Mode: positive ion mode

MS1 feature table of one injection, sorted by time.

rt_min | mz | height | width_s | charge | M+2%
19.13 | 186.957 | 1.9e1 | 4 | - | -
19.13 | 137.970 | 9.1e0 | 3 | - | -
19.13 | 158.013 | 7.1e0 | 4 | - | -
19.13 | 193.923 | 6.1e0 | 5 | - | -
19.14 | 106.990 | 8.2e0 | 3 | - | -
19.15 | 107.954 | 2.7e1 | 11 | - | -
19.15 | 241.888 | 1.9e1 | 7 | - | -
19.15 | 100.935 | 1.8e1 | 11 | - | -
19.16 | 217.863 | 7.1e0 | 8 | - | -
19.17 | 157.029 | 6.1e0 | 5 | - | -
19.18 | 246.867 | 1.6e1 | 3 | - | -
19.18 | 129.958 | 8.1e0 | 2 | - | -
19.19 | 135.947 | 4.6e1 | 17 | - | -
19.20 | 241.883 | 1.5e1 | 13 | - | -
19.23 | 293.865 | 5.1e0 | 4 | - | -
19.24 | 143.960 | 3.8e1 | 13 | - | -
19.25 | 136.952 | 6.0e0 | 8 | - | -
19.26 | 100.936 | 1.8e1 | 5 | - | -
19.26 | 263.862 | 1.7e1 | 6 | - | -
19.28 | 100.932 | 2.2e1 | 11 | - | -
19.29 | 158.001 | 9.1e0 | 4 | - | -
19.29 | 115.965 | 7.1e0 | 3 | - | -
19.29 | 106.995 | 7.1e0 | 4 | - | -
19.30 | 114.967 | 2.1e1 | 5 | - | -
19.30 | 116.947 | 7.1e0 | 5 | - | -
19.30 | 111.027 | 6.1e0 | 4 | - | -
19.31 | 146.938 | 2.7e1 | 4 | - | -
19.34 | 151.957 | 7.1e0 | 5 | - | -
19.35 | 149.951 | 9.9e0 | 6 | - | -
19.36 | 111.972 | 8.1e0 | 6 | - | -
19.37 | 146.941 | 2.3e1 | 5 | - | -
19.37 | 154.966 | 9.3e0 | 6 | - | -
19.37 | 111.031 | 7.1e0 | 2 | - | -
19.37 | 158.005 | 7.1e0 | 5 | - | -
19.38 | 235.871 | 7.1e0 | 5 | - | -
19.39 | 128.951 | 3.8e1 | 5 | - | -
19.40 | 102.015 | 5.5e0 | 11 | - | -
19.41 | 100.932 | 1.2e1 | 4 | - | -
19.43 | 262.865 | 1.2e1 | 3 | - | -
19.45 | 116.955 | 9.1e0 | 3 | - | -
